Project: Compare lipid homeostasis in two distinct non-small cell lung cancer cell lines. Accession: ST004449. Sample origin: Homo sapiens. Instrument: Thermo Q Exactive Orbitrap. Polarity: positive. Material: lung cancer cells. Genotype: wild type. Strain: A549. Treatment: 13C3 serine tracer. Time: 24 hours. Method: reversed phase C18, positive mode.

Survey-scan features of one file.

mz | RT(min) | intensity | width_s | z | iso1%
786.572 | 10.41 | 5.4e5 | 6 | 1 | 50
927.497 | 10.41 | 5.0e5 | 6 | 1 | 55
900.559 | 10.41 | 3.5e5 | 6 | 1 | 48
663.495 | 10.41 | 3.0e5 | 4 | - | -
791.527 | 10.41 | 2.9e5 | 6 | 1 | 47
421.284 | 10.41 | 2.7e5 | 5 | - | -
528.498 | 10.41 | 2.4e5 | 5 | - | -
1406.815 | 10.41 | 2.3e5 | 6 | 1 | 76
857.515 | 10.43 | 2.0e6 | 10 | 1 | 47
905.513 | 10.43 | 1.7e6 | 6 | 1 | 46
712.532 | 10.43 | 8.1e5 | 5 | 1 | 50
835.533 | 10.43 | 4.8e5 | 10 | 1 | 62
699.543 | 10.43 | 3.2e5 | 16 | - | -
664.492 | 10.43 | 3.2e5 | 6 | 1 | 41
690.551 | 10.43 | 2.8e5 | 5 | - | -
655.469 | 10.43 | 2.1e5 | 6 | 1 | 65
499.379 | 10.43 | 2.1e5 | 44 | - | -
1206.752 | 10.44 | 2.7e6 | 5 | 1 | 61
750.564 | 10.44 | 2.0e6 | 5 | 1 | 46
594.874 | 10.44 | 1.8e6 | 6 | 2 | 75
876.559 | 10.44 | 1.6e6 | 5 | 1 | 43
551.558 | 10.44 | 1.1e6 | 6 | 1 | 43
731.622 | 10.44 | 8.9e5 | 5 | 1 | 42
713.611 | 10.44 | 7.8e5 | 5 | 1 | 43
772.546 | 10.44 | 7.2e5 | 5 | 1 | 43
313.273 | 10.44 | 7.1e5 | 8 | 1 | 24
1228.734 | 10.44 | 6.7e5 | 6 | 1 | 70
961.455 | 10.44 | 6.5e5 | 7 | 1 | 46
1166.759 | 10.44 | 5.8e5 | 5 | 1 | 59
292.102 | 10.44 | 5.0e5 | 6 | - | -
897.483 | 10.44 | 3.8e5 | 4 | 1 | 49
1055.626 | 10.44 | 3.4e5 | 3 | - | -
863.619 | 10.44 | 2.6e5 | 5 | 1 | 58
841.638 | 10.44 | 2.2e5 | 4 | - | -
1019.413 | 10.44 | 2.1e5 | 5 | 1 | 57
555.293 | 10.44 | 2.0e5 | 4 | - | -
345.152 | 10.44 | 1.9e5 | 174 | - | -
893.674 | 10.45 | 2.7e6 | 6 | 1 | 47
274.092 | 10.45 | 1.1e6 | 6 | 1 | 10
875.664 | 10.45 | 1.0e6 | 6 | 1 | 54
639.495 | 10.45 | 1.0e6 | 7 | 1 | 42
603.879 | 10.45 | 6.6e5 | 6 | 2 | 81
614.870 | 10.45 | 5.7e5 | 7 | 2 | 75
569.569 | 10.45 | 3.4e5 | 8 | - | -
771.513 | 10.45 | 2.9e5 | 5 | - | -
463.377 | 10.45 | 2.3e5 | 8 | - | -
599.255 | 10.47 | 8.1e5 | 5 | 1 | 27
604.210 | 10.47 | 3.4e5 | 4 | - | -
439.354 | 10.47 | 2.7e5 | 6 | - | -
680.521 | 10.47 | 1.9e5 | 4 | - | -
850.251 | 10.50 | 9.5e5 | 5 | 1 | 77
636.495 | 10.50 | 5.7e5 | 7 | 1 | 37
852.558 | 10.50 | 5.4e5 | 6 | 1 | 36
759.487 | 10.50 | 3.9e5 | 19 | - | -
387.289 | 10.51 | 7.6e5 | 11 | 1 | 32
840.574 | 10.51 | 1.9e5 | 17 | - | -
769.498 | 10.51 | 1.9e5 | 7 | - | -
687.542 | 10.53 | 1.0e6 | 7 | 1 | 42
563.502 | 10.53 | 5.7e5 | 11 | 1 | 41
926.574 | 10.53 | 4.9e5 | 6 | 1 | 49
587.502 | 10.53 | 4.2e5 | 8 | 1 | 44
709.525 | 10.53 | 3.6e5 | 8 | 1 | 35
371.294 | 10.53 | 2.8e5 | 7 | - | -
445.367 | 10.53 | 2.5e5 | 7 | - | -
717.551 | 10.54 | 2.1e6 | 6 | 1 | 55
953.512 | 10.54 | 5.2e5 | 7 | 1 | 59
715.583 | 10.54 | 2.9e5 | 3 | - | -
737.560 | 10.54 | 2.3e5 | 4 | - | -
734.496 | 10.54 | 2.1e5 | 19 | - | -
623.312 | 10.56 | 2.6e6 | 5 | 1 | 28
488.394 | 10.56 | 1.3e6 | 6 | 1 | 25
665.511 | 10.56 | 1.2e6 | 8 | 1 | 44
737.506 | 10.56 | 1.2e6 | 22 | - | -
987.471 | 10.56 | 1.1e6 | 7 | 1 | 57
716.565 | 10.56 | 1.0e6 | 6 | - | -
628.267 | 10.56 | 8.7e5 | 5 | 1 | 28
554.513 | 10.56 | 8.6e5 | 6 | 1 | 40
923.499 | 10.56 | 7.8e5 | 6 | 1 | 52
327.252 | 10.56 | 7.4e5 | 6 | - | -
630.446 | 10.56 | 4.1e5 | 6 | 1 | 50
581.307 | 10.56 | 4.1e5 | 6 | - | -
930.014 | 10.56 | 3.6e5 | 4 | - | -
722.533 | 10.56 | 3.2e5 | 5 | - | -
681.485 | 10.56 | 3.0e5 | 7 | 1 | 55
735.499 | 10.56 | 2.8e5 | 14 | 1 | 55
1049.466 | 10.56 | 2.7e5 | 7 | 1 | 83
1836.031 | 10.56 | 2.6e5 | 3 | 1 | 126
1011.515 | 10.56 | 2.2e5 | 5 | - | -
945.486 | 10.56 | 2.0e5 | 6 | - | -
339.289 | 10.57 | 2.8e6 | 9 | 1 | 26
639.581 | 10.57 | 2.4e6 | 6 | 1 | 46
716.640 | 10.57 | 2.2e6 | 6 | 1 | 42
608.464 | 10.57 | 1.2e6 | 5 | 1 | 34
493.349 | 10.57 | 5.6e5 | 6 | 1 | 25
1014.490 | 10.57 | 5.2e5 | 7 | 1 | 41
1045.429 | 10.57 | 3.4e5 | 8 | 1 | 73
696.672 | 10.57 | 3.0e5 | 5 | 1 | 44
654.449 | 10.57 | 2.6e5 | 4 | - | -
730.681 | 10.57 | 2.4e5 | 4 | - | -
786.526 | 10.58 | 1.3e6 | 6 | - | -
797.529 | 10.58 | 7.1e5 | 6 | 1 | 48
413.362 | 10.58 | 6.9e5 | 15 | 1 | 24
435.344 | 10.58 | 4.9e5 | 16 | 1 | 35
433.330 | 10.58 | 3.5e5 | 19 | 1 | 42
1027.478 | 10.58 | 3.4e5 | 7 | 1 | 61
715.645 | 10.58 | 3.4e5 | 7 | - | -
425.338 | 10.58 | 2.8e5 | 5 | - | -
721.583 | 10.58 | 2.7e5 | 8 | - | -
1072.446 | 10.58 | 2.6e5 | 6 | 1 | 50
958.991 | 10.58 | 1.9e5 | 4 | 2 | 68
819.512 | 10.58 | 1.9e5 | 6 | - | -
570.546 | 10.60 | 2.3e6 | 6 | 1 | 36
750.563 | 10.60 | 1.6e6 | 6 | 1 | 49
772.546 | 10.60 | 5.5e5 | 6 | - | -
804.610 | 10.60 | 4.4e5 | 6 | 1 | 56
601.881 | 10.60 | 2.8e5 | 5 | 2 | 62
647.422 | 10.60 | 2.7e5 | 4 | - | -
455.312 | 10.60 | 2.5e5 | 18 | - | -
403.193 | 10.60 | 2.4e5 | 132 | - | -
566.417 | 10.60 | 2.4e5 | 4 | - | -
660.557 | 10.60 | 2.0e5 | 6 | - | -
799.565 | 10.60 | 2.0e5 | 6 | - | -
801.551 | 10.61 | 1.5e6 | 5 | 1 | 57
776.579 | 10.61 | 8.6e5 | 8 | 1 | 73
845.530 | 10.61 | 7.1e5 | 12 | 1 | 54
385.273 | 10.61 | 6.4e5 | 8 | 1 | 29
843.573 | 10.61 | 3.6e5 | 4 | 1 | 50
823.547 | 10.61 | 3.3e5 | 12 | - | -
687.181 | 10.61 | 3.1e5 | 7 | - | -
342.308 | 10.61 | 2.7e5 | 9 | - | -
867.509 | 10.61 | 2.7e5 | 10 | - | -
453.370 | 10.61 | 2.5e5 | 4 | - | -
413.377 | 10.61 | 2.2e5 | 4 | - | -
806.507 | 10.63 | 4.5e5 | 5 | 1 | 60
219.174 | 10.63 | 3.6e5 | 5 | - | -
1198.786 | 10.63 | 3.1e5 | 6 | 1 | 72
822.481 | 10.63 | 2.7e5 | 3 | - | -
1220.768 | 10.63 | 2.5e5 | 7 | 1 | 58
439.354 | 10.63 | 2.5e5 | 10 | - | -
688.179 | 10.63 | 2.3e5 | 6 | - | -
734.531 | 10.63 | 2.2e5 | 8 | - | -
589.518 | 10.64 | 1.4e6 | 11 | 1 | 44
634.479 | 10.64 | 8.9e5 | 7 | 1 | 41
686.181 | 10.64 | 4.3e5 | 8 | - | -
722.497 | 10.64 | 2.6e5 | 5 | 1 | 73
551.503 | 10.66 | 1.3e6 | 7 | 1 | 35
833.512 | 10.66 | 5.3e5 | 5 | 1 | 53
871.532 | 10.66 | 4.6e5 | 10 | 1 | 58
656.461 | 10.66 | 3.6e5 | 7 | 1 | 37
878.574 | 10.66 | 2.7e5 | 11 | 1 | 58
762.565 | 10.66 | 2.2e5 | 6 | - | -
497.381 | 10.67 | 2.8e6 | 86 | 1 | 39
755.483 | 10.67 | 1.1e6 | 5 | 1 | 47
690.506 | 10.67 | 8.2e5 | 15 | 1 | 36
779.527 | 10.67 | 8.0e5 | 5 | - | -
637.518 | 10.67 | 4.7e5 | 7 | 1 | 47
575.358 | 10.67 | 4.5e5 | 56 | 1 | 49
713.497 | 10.67 | 4.2e5 | 6 | 1 | 61
367.110 | 10.67 | 3.4e5 | 236 | - | -
712.488 | 10.67 | 2.3e5 | 16 | - | -
905.738 | 10.67 | 1.9e5 | 20 | - | -
663.514 | 10.67 | 1.9e5 | 10 | - | -
511.396 | 10.69 | 6.5e5 | 74 | 1 | 39
693.557 | 10.69 | 4.7e5 | 22 | - | -
367.335 | 10.69 | 4.5e5 | 21 | - | -
919.529 | 10.69 | 2.8e5 | 5 | - | -
681.426 | 10.69 | 2.3e5 | 4 | - | -
626.215 | 10.69 | 2.3e5 | 4 | - | -
362.338 | 10.70 | 1.1e6 | 5 | 1 | 20
790.559 | 10.70 | 5.3e5 | 7 | 1 | 53
665.568 | 10.70 | 4.5e5 | 49 | - | -
880.588 | 10.70 | 2.4e5 | 7 | - | -
641.478 | 10.70 | 2.1e5 | 47 | - | -
807.485 | 10.70 | 1.9e5 | 6 | - | -
895.529 | 10.71 | 2.1e6 | 6 | 1 | 52
873.548 | 10.71 | 1.3e6 | 6 | 1 | 54
917.512 | 10.71 | 6.8e5 | 5 | - | -
890.574 | 10.71 | 5.0e5 | 6 | 1 | 57
883.771 | 10.71 | 4.4e5 | 38 | 1 | 63
601.486 | 10.71 | 2.7e5 | 41 | - | -
786.507 | 10.71 | 2.2e5 | 4 | - | -
758.446 | 10.73 | 1.2e6 | 7 | 1 | 50
585.523 | 10.73 | 9.7e5 | 6 | 1 | 45
780.536 | 10.73 | 6.1e5 | 14 | 1 | 42
845.555 | 10.73 | 4.2e5 | 5 | 1 | 58
1237.813 | 10.73 | 3.2e5 | 5 | - | -
439.377 | 10.73 | 3.1e5 | 7 | - | -
411.326 | 10.73 | 2.3e5 | 50 | - | -
459.219 | 10.73 | 1.9e5 | 69 | - | -
935.593 | 10.74 | 2.2e6 | 5 | 1 | 44
531.546 | 10.74 | 2.1e6 | 5 | 1 | 36
782.493 | 10.74 | 1.2e6 | 9 | - | -
724.487 | 10.74 | 8.8e5 | 6 | 1 | 49
271.312 | 10.74 | 8.6e5 | 5 | - | -
962.612 | 10.74 | 6.5e5 | 6 | 1 | 48
1732.277 | 10.74 | 5.9e5 | 3 | 1 | 90
716.461 | 10.74 | 5.9e5 | 5 | 1 | 37
1555.133 | 10.74 | 5.3e5 | 4 | 1 | 91
785.465 | 10.74 | 5.3e5 | 6 | 1 | 44
662.511 | 10.74 | 5.0e5 | 10 | - | -
867.536 | 10.74 | 3.9e5 | 7 | - | -
760.512 | 10.74 | 3.3e5 | 23 | - | -
997.584 | 10.74 | 3.3e5 | 4 | 1 | 50
367.320 | 10.74 | 3.2e5 | 9 | - | -
993.550 | 10.74 | 2.8e5 | 4 | - | -
969.502 | 10.74 | 2.7e5 | 5 | 1 | 73
693.598 | 10.74 | 2.5e5 | 4 | - | -
1239.818 | 10.74 | 2.5e5 | 4 | - | -
893.608 | 10.76 | 1.4e6 | 5 | 1 | 50
914.700 | 10.76 | 9.5e5 | 5 | 1 | 68
836.635 | 10.76 | 9.1e5 | 6 | - | -
512.530 | 10.76 | 5.0e5 | 6 | - | -
737.553 | 10.76 | 4.3e5 | 6 | - | -
495.525 | 10.76 | 3.7e5 | 5 | - | -
959.637 | 10.76 | 3.6e5 | 4 | - | -
752.522 | 10.77 | 1.9e6 | 6 | 1 | 52
663.638 | 10.77 | 1.3e6 | 8 | 1 | 50
1263.829 | 10.77 | 8.0e5 | 6 | 1 | 67
854.577 | 10.77 | 6.1e5 | 6 | - | -
982.511 | 10.77 | 6.1e5 | 5 | 2 | 126
479.481 | 10.77 | 6.0e5 | 6 | 1 | 44
774.503 | 10.77 | 4.7e5 | 6 | 1 | 51
292.102 | 10.77 | 3.8e5 | 11 | - | -
879.573 | 10.77 | 2.5e5 | 4 | - | -
261.087 | 10.77 | 2.4e5 | 48 | - | -
993.503 | 10.77 | 2.4e5 | 9 | 2 | 156
756.555 | 10.77 | 1.9e5 | 9 | - | -
837.548 | 10.79 | 2.4e6 | 7 | 1 | 48
705.590 | 10.79 | 1.4e6 | 7 | 1 | 48
905.511 | 10.79 | 1.1e6 | 5 | - | -
388.354 | 10.79 | 1.1e6 | 4 | 1 | 23
742.656 | 10.79 | 8.6e5 | 8 | 1 | 35
751.522 | 10.79 | 5.6e5 | 10 | - | -
1285.810 | 10.79 | 5.3e5 | 6 | 1 | 75
960.530 | 10.79 | 4.1e5 | 6 | 2 | 83
863.690 | 10.79 | 4.0e5 | 32 | - | -
1245.818 | 10.79 | 3.4e5 | 5 | 1 | 63
630.616 | 10.79 | 3.2e5 | 8 | - | -
800.583 | 10.79 | 3.0e5 | 8 | - | -
570.402 | 10.79 | 2.1e5 | 27 | - | -
908.749 | 10.79 | 2.1e5 | 27 | - | -
881.511 | 10.80 | 2.2e6 | 6 | 1 | 49
788.586 | 10.80 | 1.6e6 | 7 | 1 | 51
921.545 | 10.80 | 1.1e6 | 9 | 1 | 58
665.597 | 10.80 | 1.0e6 | 8 | 1 | 43
793.541 | 10.80 | 7.9e5 | 6 | 1 | 43
885.670 | 10.80 | 4.3e5 | 28 | 1 | 70
939.469 | 10.80 | 4.2e5 | 4 | - | -
904.735 | 10.80 | 3.6e5 | 9 | - | -
360.362 | 10.80 | 3.0e5 | 49 | - | -
796.582 | 10.80 | 3.0e5 | 6 | - | -
641.301 | 10.80 | 3.0e5 | 4 | - | -
1465.055 | 10.80 | 2.9e5 | 24 | - | -
914.770 | 10.80 | 2.8e5 | 15 | - | -
971.519 | 10.80 | 2.7e5 | 6 | 2 | 86
943.526 | 10.80 | 2.6e5 | 8 | - | -
851.780 | 10.80 | 2.6e5 | 19 | - | -
913.766 | 10.80 | 2.6e5 | 20 | - | -
349.345 | 10.80 | 2.5e5 | 3 | - | -
906.743 | 10.80 | 2.5e5 | 27 | - | -
889.776 | 10.80 | 2.4e5 | 22 | - | -
810.679 | 10.80 | 2.2e5 | 4 | - | -
769.672 | 10.80 | 2.2e5 | 15 | - | -
596.244 | 10.81 | 1.1e6 | 6 | - | -
899.563 | 10.81 | 7.6e5 | 6 | 1 | 49
748.547 | 10.81 | 3.2e5 | 15 | - | -
694.560 | 10.81 | 3.0e5 | 20 | - | -
916.589 | 10.81 | 2.9e5 | 5 | - | -
664.459 | 10.81 | 2.7e5 | 8 | - | -
888.773 | 10.81 | 2.4e5 | 7 | - | -
904.796 | 10.81 | 2.4e5 | 9 | - | -
933.822 | 10.81 | 2.0e5 | 9 | - | -
341.156 | 10.81 | 1.9e5 | 6 | - | -
611.539 | 10.83 | 1.8e6 | 6 | 1 | 47
781.499 | 10.83 | 1.3e6 | 5 | - | -
783.495 | 10.83 | 7.2e5 | 11 | - | -
893.551 | 10.83 | 5.8e5 | 6 | 1 | 65
340.004 | 10.83 | 5.6e5 | 5 | - | -
650.510 | 10.83 | 5.3e5 | 5 | - | -
871.570 | 10.83 | 4.8e5 | 8 | 1 | 65
239.236 | 10.83 | 4.7e5 | 6 | - | -
414.429 | 10.83 | 4.0e5 | 19 | - | -
692.463 | 10.83 | 4.0e5 | 3 | - | -
799.523 | 10.83 | 4.0e5 | 6 | - | -
589.374 | 10.83 | 3.4e5 | 47 | - | -
907.746 | 10.83 | 3.4e5 | 16 | - | -
736.525 | 10.83 | 2.8e5 | 4 | - | -
666.571 | 10.83 | 2.5e5 | 46 | - | -
806.722 | 10.83 | 2.2e5 | 15 | - | -
331.248 | 10.83 | 2.1e5 | 30 | - | -
912.762 | 10.83 | 2.1e5 | 20 | - | -
816.640 | 10.83 | 2.0e5 | 7 | - | -
805.543 | 10.84 | 1.5e6 | 6 | 1 | 60
739.517 | 10.84 | 1.1e6 | 8 | 1 | 68
750.563 | 10.84 | 4.2e5 | 4 | - | -
568.469 | 10.84 | 2.4e5 | 7 | - | -
708.547 | 10.84 | 2.3e5 | 7 | - | -
793.495 | 10.86 | 2.6e6 | 5 | 1 | 50
766.561 | 10.86 | 1.2e6 | 3 | 1 | 52
1046.659 | 10.86 | 7.6e5 | 4 | 1 | 57
1024.676 | 10.86 | 4.4e5 | 4 | 1 | 63
695.442 | 10.86 | 3.4e5 | 5 | - | -
787.483 | 10.86 | 2.4e5 | 4 | - | -
1065.655 | 10.86 | 2.2e5 | 3 | - | -
546.487 | 10.87 | 2.0e6 | 14 | 1 | 40
749.531 | 10.87 | 1.9e6 | 5 | 1 | 45
668.464 | 10.87 | 1.7e6 | 5 | 1 | 36
671.607 | 10.87 | 6.0e5 | 9 | 1 | 50
690.445 | 10.87 | 5.0e5 | 4 | - | -
734.508 | 10.87 | 3.7e5 | 3 | - | -
925.795 | 10.87 | 3.4e5 | 60 | - | -
875.498 | 10.87 | 3.2e5 | 9 | - | -
581.307 | 10.87 | 2.8e5 | 6 | - | -
851.455 | 10.87 | 2.6e5 | 4 | - | -
227.039 | 10.87 | 2.4e5 | 4 | - | -
910.756 | 10.87 | 2.0e5 | 26 | - | -
930.750 | 10.87 | 2.0e5 | 44 | - | -
687.630 | 10.87 | 2.0e5 | 15 | - | -
907.527 | 10.89 | 2.8e6 | 5 | 1 | 52
712.524 | 10.89 | 1.4e6 | 6 | 1 | 47
901.516 | 10.89 | 5.2e5 | 5 | - | -
761.508 | 10.89 | 4.1e5 | 14 | - | -
965.485 | 10.89 | 3.9e5 | 3 | - | -
836.523 | 10.89 | 3.5e5 | 6 | - | -
469.364 | 10.90 | 1.9e6 | 4 | 1 | 36
880.589 | 10.90 | 1.8e6 | 7 | 1 | 63
808.507 | 10.90 | 1.3e6 | 5 | - | -
809.506 | 10.90 | 1.2e6 | 4 | - | -
784.463 | 10.90 | 1.1e6 | 4 | 1 | 32
750.503 | 10.90 | 9.5e5 | 8 | - | -
879.819 | 10.90 | 7.9e5 | 35 | - | -
777.536 | 10.90 | 7.0e5 | 15 | - | -
742.477 | 10.90 | 6.7e5 | 5 | - | -
800.520 | 10.90 | 6.1e5 | 4 | - | -
801.535 | 10.90 | 5.5e5 | 8 | - | -
811.480 | 10.90 | 4.9e5 | 3 | - | -
598.485 | 10.90 | 3.8e5 | 4 | - | -
722.508 | 10.90 | 2.7e5 | 6 | - | -
819.558 | 10.91 | 2.6e6 | 6 | 1 | 49
699.540 | 10.91 | 2.1e6 | 4 | 1 | 52
955.527 | 10.91 | 1.5e6 | 3 | 1 | 64
763.568 | 10.91 | 7.1e5 | 13 | - | -
656.508 | 10.91 | 3.7e5 | 5 | - | -
898.550 | 10.91 | 3.6e5 | 4 | - | -
989.484 | 10.91 | 3.0e5 | 4 | - | -
885.766 | 10.91 | 2.2e5 | 29 | - | -
339.344 | 10.91 | 1.9e5 | 6 | - | -
239.105 | 10.93 | 8.2e5 | 89 | - | -
729.596 | 10.93 | 5.7e5 | 5 | - | -
536.503 | 10.93 | 4.0e5 | 9 | - | -
313.076 | 10.93 | 2.2e5 | 6 | - | -
716.521 | 10.94 | 2.1e6 | 17 | 1 | 59
721.583 | 10.94 | 1.3e6 | 7 | 1 | 54
1772.100 | 10.94 | 8.4e5 | 6 | 1 | 76
449.359 | 10.94 | 5.8e5 | 9 | - | -
774.564 | 10.94 | 5.1e5 | 15 | - | -
688.526 | 10.94 | 4.7e5 | 9 | - | -
774.705 | 10.94 | 2.6e5 | 7 | - | -
922.784 | 10.94 | 2.3e5 | 41 | - | -
428.890 | 10.94 | 2.1e5 | 24 | - | -
603.291 | 10.96 | 1.8e6 | 6 | 1 | 29
427.377 | 10.96 | 1.3e6 | 6 | 1 | 33
602.488 | 10.96 | 5.0e5 | 20 | - | -
824.578 | 10.96 | 3.9e5 | 22 | - | -
549.381 | 10.96 | 3.1e5 | 20 | - | -
663.452 | 10.96 | 3.1e5 | 33 | - | -
773.563 | 10.96 | 3.1e5 | 9 | - | -
1487.038 | 10.96 | 3.0e5 | 11 | - | -
926.798 | 10.96 | 2.6e5 | 44 | - | -
869.553 | 10.97 | 1.6e6 | 5 | 1 | 60
924.268 | 10.97 | 1.1e6 | 5 | 1 | 68
662.474 | 10.97 | 1.1e6 | 9 | 1 | 47
946.609 | 10.97 | 1.0e6 | 5 | 1 | 65
269.225 | 10.97 | 1.0e6 | 5 | - | -
1652.093 | 10.97 | 8.6e5 | 7 | - | -
906.537 | 10.97 | 6.6e5 | 5 | 2 | 102
933.618 | 10.97 | 5.2e5 | 5 | - | -
565.312 | 10.97 | 4.5e5 | 6 | - | -
736.583 | 10.97 | 3.9e5 | 4 | - | -
764.572 | 10.97 | 3.8e5 | 10 | - | -
864.693 | 10.97 | 3.8e5 | 23 | - | -
640.579 | 10.97 | 3.3e5 | 5 | - | -
638.569 | 10.97 | 3.1e5 | 4 | - | -
331.247 | 10.97 | 2.8e5 | 17 | - | -
760.584 | 10.97 | 2.6e5 | 21 | - | -
1818.081 | 10.99 | 1.0e6 | 7 | 1 | 114
398.341 | 10.99 | 9.8e5 | 13 | - | -
999.868 | 10.99 | 8.7e5 | 7 | - | -
802.596 | 10.99 | 8.7e5 | 7 | 1 | 47
676.527 | 10.99 | 7.3e5 | 7 | - | -
361.272 | 10.99 | 6.1e5 | 9 | - | -
1409.038 | 10.99 | 4.9e5 | 3 | - | -
1650.086 | 10.99 | 4.4e5 | 5 | 1 | 84
734.566 | 10.99 | 4.2e5 | 12 | - | -
661.616 | 10.99 | 3.5e5 | 28 | - | -
719.568 | 11.00 | 2.0e6 | 6 | 1 | 43
667.561 | 11.00 | 1.2e6 | 6 | 1 | 54
1602.136 | 11.00 | 5.5e5 | 3 | - | -
1674.073 | 11.00 | 5.2e5 | 8 | 1 | 98
679.447 | 11.00 | 4.3e5 | 12 | - | -
